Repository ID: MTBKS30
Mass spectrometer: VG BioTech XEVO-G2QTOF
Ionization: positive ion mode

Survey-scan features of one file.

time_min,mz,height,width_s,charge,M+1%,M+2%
2.87,516.110,4.5e2,1,-,-,-
2.87,1415.383,3.3e2,1,-,-,-
2.87,706.161,4.3e2,1,-,-,-
2.87,128.951,3.1e2,4,-,-,-
2.88,487.121,7.7e2,1,-,-,-
2.88,374.066,3.0e2,1,-,-,-
2.88,736.158,5.8e2,3,-,-,-
2.88,531.120,3.7e2,1,-,-,-
2.88,659.155,3.3e2,1,-,-,-
2.88,693.212,3.0e2,1,-,-,-
2.88,723.185,4.0e2,2,-,-,-
2.88,487.126,7.9e2,3,-,-,-
2.88,1418.381,3.5e2,2,1,39,-
2.89,178.058,5.2e2,2,-,-,-
2.89,734.642,3.1e2,1,-,-,-
2.89,726.219,3.8e2,1,-,-,-
2.89,402.574,3.7e2,1,-,-,-
2.89,190.081,3.4e2,1,-,-,-
2.90,447.110,7.8e2,1,-,-,-
2.90,487.111,3.7e2,1,-,-,-
2.90,182.986,3.3e2,2,-,-,-
2.90,110.016,3.1e2,1,-,-,-
2.90,154.989,3.0e2,0,-,-,-
2.90,1417.402,3.4e2,1,-,-,-
2.90,499.132,3.8e2,1,-,-,-
2.90,721.167,3.3e2,2,-,-,-
2.91,711.222,5.5e2,1,-,-,-
2.91,447.126,3.4e2,1,-,-,-
2.91,190.085,3.1e2,1,-,-,-
2.91,736.150,3.7e2,1,-,-,-
2.91,163.035,3.9e2,1,-,-,-
2.91,517.125,5.4e2,1,-,-,-
2.92,251.144,3.1e2,1,-,-,-
2.92,705.152,5.9e2,1,-,-,-
2.92,693.213,4.4e2,1,1,46,-
2.93,516.119,3.7e2,2,-,-,-
2.93,517.131,5.2e2,1,-,-,-
2.93,251.138,2.9e2,1,-,-,-
2.93,692.201,4.7e2,1,-,-,-
2.93,774.213,3.8e2,2,-,-,-
2.94,295.067,3.2e2,1,-,-,-
2.94,708.180,4.1e2,2,-,-,-
2.94,515.105,5.9e2,1,-,-,-
2.94,466.094,3.6e2,0,-,-,-
2.94,186.957,3.3e2,1,-,-,-
2.94,305.066,4.3e2,2,1,18,-
2.95,466.115,4.8e2,1,-,-,-
2.95,515.118,7.2e2,1,-,-,-
2.95,705.168,4.0e2,1,-,-,-
2.95,467.115,3.4e2,1,-,-,-
2.95,692.208,2.9e2,1,-,-,-
2.95,517.133,4.5e2,1,-,-,-
2.95,295.064,4.2e2,1,-,-,-
2.95,182.987,3.7e2,2,-,-,-
2.95,130.965,4.3e2,1,-,-,-
2.96,387.154,7.0e2,1,-,-,-
2.96,707.162,4.6e2,1,-,-,-
2.96,295.060,4.2e2,1,-,-,-
2.96,181.050,6.9e2,1,-,-,-
2.96,706.173,3.2e2,1,-,-,-
2.96,393.056,3.0e2,2,-,-,-
2.97,707.179,5.5e2,1,-,-,-
2.97,629.159,5.1e2,0,-,-,-
2.97,692.206,3.2e2,0,-,-,-
2.97,337.095,5.8e2,1,-,-,-
2.97,182.984,3.6e2,1,-,-,-
2.97,209.048,2.9e2,1,-,-,-
2.97,181.052,6.7e2,1,-,-,-
2.98,179.033,4.1e2,1,-,-,-
2.98,708.194,3.7e2,1,-,-,-
2.98,171.995,3.6e2,1,-,-,-
2.98,181.049,5.0e2,1,-,-,-
2.99,251.143,3.3e2,3,-,-,-
2.99,135.043,2.9e2,2,-,-,-
2.99,182.987,4.4e2,1,-,-,-
2.99,141.959,3.4e2,2,-,-,-
2.99,169.978,5.5e2,4,-,-,-
2.99,388.157,3.4e2,1,-,-,-
2.99,595.170,3.3e2,2,1,40,-
2.99,186.959,3.4e2,3,-,-,-
2.99,235.133,4.2e2,1,-,-,-
2.99,354.098,3.2e2,0,-,-,-
3.00,341.139,2.9e2,1,-,-,-
3.00,613.173,3.6e2,2,-,-,-
3.00,110.020,5.2e2,4,-,-,-
3.00,128.950,4.4e2,3,-,-,-
3.01,154.993,3.2e2,1,-,-,-
3.01,111.020,4.0e2,3,-,-,-
3.01,707.185,4.9e2,2,-,-,-
3.01,130.160,4.7e2,1,-,-,-
3.01,627.167,4.4e2,1,-,-,-
3.01,261.131,3.3e2,1,-,-,-
3.02,186.956,4.6e2,1,-,-,-
3.02,347.126,5.8e2,2,-,-,-
3.02,182.984,3.7e2,3,-,-,-
3.02,149.074,6.9e2,4,-,-,-
3.02,493.221,5.3e2,2,-,-,-
3.02,365.139,3.8e2,1,-,-,-
3.02,353.093,3.6e2,1,-,-,-
3.02,130.966,7.1e2,3,-,-,-
3.03,130.158,4.3e2,2,-,-,-
3.03,515.118,3.3e2,1,-,-,-
3.03,171.991,3.0e2,2,-,-,-
3.04,186.952,2.9e2,2,-,-,-
3.04,454.017,4.2e2,1,-,-,-
3.04,202.949,3.0e2,1,-,-,-
3.05,130.964,4.5e2,0,-,-,-
3.05,270.001,3.1e2,1,-,-,-
3.05,145.064,5.8e2,2,-,-,-
3.06,558.612,4.9e2,1,-,-,-
3.06,270.005,4.8e2,1,-,-,-
3.06,179.038,3.9e2,0,-,-,-
3.06,763.137,3.3e2,1,-,-,-
3.06,764.120,3.1e2,1,-,-,-
3.06,561.112,6.2e2,1,-,-,-
3.06,377.080,3.8e2,3,-,-,-
3.06,736.650,6.8e2,1,-,-,-
3.06,913.192,6.0e2,1,-,-,-
3.06,561.607,3.4e2,1,-,-,-
3.06,544.130,3.0e2,2,-,-,-
3.06,191.064,3.1e2,1,-,-,-
3.07,709.209,3.9e2,1,-,-,-
3.07,543.635,7.7e2,2,-,-,-
3.07,601.078,5.1e2,1,-,-,-
3.07,736.134,5.0e2,1,1,57,-
3.07,270.010,4.7e2,1,-,-,-
3.07,763.076,3.9e2,1,-,-,-
3.07,709.180,3.0e2,1,-,-,-
3.07,1116.171,4.6e2,3,-,-,-
3.07,762.105,5.1e2,2,-,-,-
3.07,354.094,7.6e2,2,-,-,-
3.07,135.045,6.4e2,2,-,-,-
3.07,728.184,5.8e2,1,-,-,-
3.08,913.720,4.9e2,1,1,28,-
3.08,1118.238,4.0e2,1,-,-,-
3.08,731.176,3.8e2,2,-,-,-
3.08,358.101,3.5e2,1,-,-,-
3.08,499.123,3.4e2,2,-,-,-
3.08,736.639,2.9e2,1,-,-,-
3.08,728.161,5.3e2,1,-,-,-
3.08,515.132,3.9e2,2,-,-,-
3.08,708.170,3.6e2,1,-,-,-
3.08,708.199,3.1e2,1,-,-,-
3.08,561.103,6.5e2,2,-,-,-
3.08,737.152,5.8e2,0,-,-,-
3.08,1115.187,3.2e2,1,-,-,-
3.08,764.111,3.4e2,1,-,-,-
3.08,157.050,2.9e2,2,-,-,-
3.08,1061.264,2.9e2,1,-,-,-
3.08,401.168,5.1e2,1,-,-,-
3.08,764.137,3.0e2,2,-,-,-
3.09,1117.239,5.0e2,2,-,-,-
3.09,913.731,4.5e2,0,-,-,-
3.09,913.174,3.2e2,1,-,-,-
3.09,270.005,4.5e2,3,-,-,-
3.09,491.236,3.5e2,1,-,-,-
3.09,1115.208,3.1e2,1,-,-,-
3.09,558.605,6.9e2,2,-,-,-
3.09,728.178,4.5e2,1,2,142,-
3.09,338.098,3.6e2,2,-,-,-
3.09,735.153,3.0e2,2,-,-,-
3.10,558.617,7.2e2,2,-,-,-
3.10,913.702,5.9e2,2,-,-,-
3.10,601.087,5.4e2,3,-,-,-
3.10,913.218,5.1e2,1,-,-,-
3.10,601.097,4.6e2,1,-,-,-
3.10,728.159,4.4e2,0,-,-,-
3.10,544.133,3.3e2,1,-,-,-
3.10,382.065,3.1e2,1,-,-,-
3.10,394.070,6.3e2,1,-,-,-
3.10,708.187,4.0e2,1,-,-,-
3.10,558.626,3.1e2,1,-,-,-
3.11,737.158,4.5e2,1,-,-,-
3.11,913.716,4.4e2,1,2,77,-
3.11,135.047,3.1e2,2,-,-,-
3.11,763.109,7.2e2,4,-,-,-
3.11,728.170,7.2e2,1,-,-,-
3.11,377.083,5.4e2,1,-,-,-
3.11,913.193,5.3e2,1,1,55,-
3.11,747.149,2.9e2,1,-,-,-
3.11,139.039,3.3e2,2,-,-,-
3.11,728.189,5.7e2,1,1,38,-
3.11,762.109,6.2e2,3,-,-,-
3.11,449.035,3.6e2,0,-,-,-
3.11,560.607,6.5e2,1,-,-,-
3.11,270.008,4.8e2,1,-,-,-
3.11,295.129,4.2e2,1,-,-,-
3.11,551.140,3.1e2,1,2,49,-
3.12,560.626,4.4e2,1,-,-,-
3.12,543.624,4.1e2,1,-,-,-
3.12,1116.235,4.0e2,1,-,-,-
3.12,709.207,6.1e2,2,-,-,-
3.12,736.661,5.2e2,2,2,48,-
3.12,1117.175,3.8e2,2,-,-,-
3.12,401.168,3.3e2,3,-,-,-
3.12,374.072,3.2e2,2,-,-,-
3.12,171.101,7.4e2,3,-,-,-
3.12,454.018,3.9e2,3,-,-,-
3.12,371.109,5.3e2,3,1,38,-
3.12,153.091,4.4e2,1,-,-,-
3.12,382.059,3.2e2,3,-,-,-
3.12,747.135,2.9e2,2,1,25,-
3.12,265.151,4.5e2,2,-,-,-
3.12,461.224,2.9e2,2,-,-,-
3.13,474.260,5.7e2,2,1,40,-
3.13,157.050,3.4e2,2,-,-,-
3.13,129.056,3.3e2,3,-,-,-
3.13,378.211,3.1e2,2,-,-,-
3.13,762.129,2.9e2,3,-,-,-
3.13,762.087,3.4e2,2,-,-,-
3.15,472.244,6.9e2,3,-,-,-
3.15,182.985,4.1e2,4,-,-,-
3.15,597.181,3.1e2,2,-,-,-
3.15,337.095,4.0e2,0,-,-,-
3.15,344.137,5.7e2,1,-,-,-
3.15,578.261,3.9e2,3,1,36,-
3.16,181.056,3.5e2,2,-,-,-
3.16,757.220,3.2e2,2,-,-,-
3.16,578.272,4.4e2,1,1,32,-
3.16,709.218,3.8e2,1,-,-,-
3.16,217.156,5.1e2,1,-,-,-
3.16,517.137,3.5e2,1,1,41,-
3.17,597.183,3.6e2,1,1,51,-
3.17,454.024,3.5e2,1,-,-,-
3.17,365.066,6.0e2,1,-,-,-
3.17,559.118,3.0e2,1,-,-,-
3.17,186.955,2.9e2,3,-,-,-
3.17,472.250,5.2e2,2,-,-,-
3.18,454.009,3.2e2,1,-,-,-
3.19,325.065,2.9e2,2,-,-,-
3.19,709.208,8.0e2,1,-,-,-
3.19,181.050,4.0e2,1,-,-,-
3.19,354.087,3.5e2,1,-,-,-
3.19,353.079,3.3e2,1,-,-,-
3.20,237.148,4.8e2,1,-,-,-
3.20,393.041,2.9e2,1,-,-,-
3.20,165.055,4.6e2,1,-,-,-
3.20,251.141,2.9e2,1,-,-,-
3.20,154.992,3.0e2,1,-,-,-
3.21,128.950,3.8e2,2,-,-,-
3.21,182.988,3.7e2,2,-,-,-
3.21,641.164,4.7e2,1,-,-,-
3.21,473.239,3.1e2,1,-,-,-
3.21,641.178,5.5e2,1,-,-,-
3.21,709.207,5.3e2,0,-,-,-
3.22,182.985,4.4e2,1,-,-,-
3.22,127.075,3.7e2,5,-,-,-
3.22,473.248,3.4e2,3,-,-,-
3.23,110.020,5.7e2,2,-,-,-
3.23,356.108,4.2e2,1,-,-,-
3.23,111.020,3.9e2,3,-,-,-
3.23,353.085,5.9e2,2,-,-,-
3.23,186.957,4.6e2,2,-,-,-
3.23,251.139,3.1e2,1,-,-,-
3.23,473.254,3.1e2,1,-,-,-
3.24,218.155,3.0e2,1,-,-,-
3.24,219.099,3.1e2,1,-,-,-
3.24,225.148,6.5e2,1,-,-,-
3.24,110.021,5.0e2,1,-,-,-
3.24,169.981,3.5e2,1,-,-,-
3.25,200.129,4.6e2,1,-,-,-
3.25,225.146,3.3e2,1,-,-,-
3.25,393.051,3.7e2,1,-,-,-
3.25,218.161,3.1e2,1,-,-,-
3.25,474.170,2.9e2,1,-,-,-
3.26,171.993,3.3e2,5,-,-,-
3.26,441.123,6.5e2,2,1,13,-
3.26,110.019,5.4e2,8,-,-,-
3.26,354.093,3.0e2,1,-,-,-
3.27,218.157,3.8e2,1,-,-,-
3.27,186.954,4.2e2,1,-,-,-
3.27,441.112,7.9e2,2,1,28,-
3.27,420.186,7.7e2,2,-,-,-
3.27,709.198,6.0e2,3,-,-,-
3.28,478.153,5.7e2,1,-,-,-
3.29,353.088,3.4e2,2,-,-,-
3.29,169.977,5.5e2,2,-,-,-
3.29,325.142,5.6e2,1,-,-,-
3.29,356.103,3.6e2,1,-,-,-
3.29,128.950,4.3e2,1,-,-,-
3.29,405.162,3.8e2,1,1,29,-
3.29,504.189,3.7e2,1,1,38,-
3.30,325.133,3.7e2,1,-,-,-
3.30,405.172,3.5e2,1,-,-,-
3.30,478.652,5.1e2,3,2,67,-
3.31,165.053,6.7e2,2,-,-,-
3.31,182.082,5.4e2,2,-,-,-
3.31,478.664,2.9e2,1,-,-,-
3.31,206.080,2.9e2,2,-,-,-
3.32,595.167,4.4e2,2,1,32,-
3.32,405.165,3.0e2,1,-,-,-
3.32,171.994,4.0e2,1,-,-,-
3.32,165.056,4.2e2,1,-,-,-
3.32,111.020,5.6e2,2,-,-,-
3.32,127.077,3.1e2,1,-,-,-
3.32,130.966,5.8e2,1,-,-,-
3.33,169.976,4.9e2,1,-,-,-
3.34,169.979,4.3e2,1,-,-,-
3.34,395.083,2.9e2,1,-,-,-
3.34,182.985,4.1e2,1,-,-,-
3.34,186.955,3.9e2,4,-,-,-
3.34,474.163,6.2e2,1,-,-,-
3.34,130.965,5.8e2,1,-,-,-
3.35,130.968,4.6e2,1,-,-,-
3.36,182.982,2.9e2,1,-,-,-
3.36,707.187,3.5e2,1,-,-,-
3.36,182.986,3.2e2,1,-,-,-
3.36,128.950,4.3e2,1,-,-,-
3.36,186.953,3.5e2,1,-,-,-
3.37,175.147,4.5e2,2,-,-,-
3.37,212.168,6.5e2,2,-,-,-
3.37,709.194,5.6e2,3,-,-,-
3.37,157.046,3.7e2,1,-,-,-
3.37,450.050,3.6e2,2,-,-,-
3.37,291.178,3.3e2,1,-,-,-
3.37,763.113,3.2e2,1,-,-,-
3.38,392.047,3.2e2,0,-,-,-
3.38,374.070,2.9e2,1,-,-,-
3.38,762.119,6.9e2,1,-,-,-
3.38,212.163,5.0e2,2,-,-,-
3.38,394.070,4.2e2,1,-,-,-
3.38,186.959,3.3e2,1,-,-,-
3.38,337.096,3.0e2,1,-,-,-
3.38,288.016,3.9e2,1,-,-,-
3.38,392.037,2.9e2,1,-,-,-
3.39,470.654,4.7e2,2,1,22,-
3.39,449.051,6.9e2,1,-,-,-
3.39,139.039,6.1e2,3,-,-,-
3.39,1115.188,4.7e2,2,-,-,-
3.39,709.208,4.1e2,3,-,-,-
3.39,129.053,4.1e2,1,-,-,-
3.39,377.085,4.1e2,3,-,-,-
3.39,551.124,3.8e2,2,-,-,-
3.39,409.017,2.9e2,2,-,-,-
3.39,408.013,5.2e2,3,-,-,-
3.39,647.203,4.4e2,2,-,-,-
3.39,210.157,3.0e2,1,-,-,-
3.39,180.038,7.9e2,3,-,-,-
3.39,392.046,5.3e2,3,-,-,-
3.39,762.129,3.8e2,0,-,-,-
3.39,601.078,3.1e2,2,-,-,-
3.40,111.043,5.0e2,1,-,-,-
3.40,147.067,3.7e2,3,-,-,-
3.40,1116.201,5.5e2,2,-,-,-
3.40,175.061,7.4e2,2,-,-,-
3.40,400.158,7.0e2,2,-,-,-
3.40,145.029,5.9e2,3,-,-,-
3.40,1117.224,3.7e2,1,-,-,-
3.40,559.613,6.5e2,3,-,-,-
3.40,147.064,3.9e2,1,-,-,-
3.40,550.115,3.1e2,1,-,-,-
3.40,157.050,8.1e2,3,-,-,-
3.40,763.123,5.3e2,2,1,37,-
3.40,551.110,3.6e2,0,-,-,-
3.40,560.101,3.6e2,1,-,-,-
3.40,543.133,3.0e2,1,-,-,-
3.40,398.160,2.9e2,2,-,-,-
3.40,372.133,4.2e2,2,-,-,-
3.40,515.123,3.5e2,1,-,-,-
3.40,375.066,3.0e2,2,-,-,-
3.40,191.143,2.9e2,2,-,-,-
3.41,200.130,4.8e2,1,-,-,-
3.41,374.081,3.7e2,1,-,-,-
3.41,217.541,3.2e2,3,-,-,-
3.41,288.021,4.5e2,1,-,-,-
3.41,217.545,3.7e2,1,-,-,-
3.41,1117.181,3.2e2,1,1,49,-
3.41,760.074,3.1e2,1,-,-,-
3.41,395.066,4.2e2,2,-,-,-
3.41,560.615,3.2e2,1,-,-,-
3.41,110.021,4.2e2,1,-,-,-
3.41,761.086,4.0e2,1,-,-,-
3.41,394.057,3.9e2,2,-,-,-
3.42,470.166,3.5e2,1,-,-,-
3.42,399.146,3.4e2,1,-,-,-
3.42,408.002,3.0e2,1,-,-,-
3.42,209.157,5.4e2,1,-,-,-
3.42,394.071,3.6e2,1,-,-,-
3.42,504.197,5.3e2,1,-,-,-
3.42,111.022,3.8e2,1,-,-,-
3.42,238.056,3.8e2,1,-,-,-
3.42,470.149,6.6e2,1,-,-,-
3.42,129.052,3.8e2,1,-,-,-
3.43,730.178,4.1e2,1,-,-,-
3.43,186.954,2.9e2,1,-,-,-
3.43,470.153,5.9e2,1,-,-,-
3.43,730.191,3.3e2,1,-,-,-
3.43,343.136,3.1e2,2,-,-,-
3.43,370.121,5.8e2,1,-,-,-
3.43,450.049,2.9e2,1,-,-,-
3.44,490.167,3.4e2,1,-,-,-
3.44,354.098,5.6e2,1,-,-,-
3.44,207.065,4.9e2,2,-,-,-
3.44,130.966,4.8e2,3,-,-,-
3.44,225.146,3.5e2,1,-,-,-
3.44,353.093,6.8e2,1,-,-,-
3.44,169.977,4.1e2,1,-,-,-
3.44,128.952,3.4e2,1,-,-,-
3.44,341.138,8.0e2,2,-,-,-
3.44,449.042,7.8e2,1,-,-,-
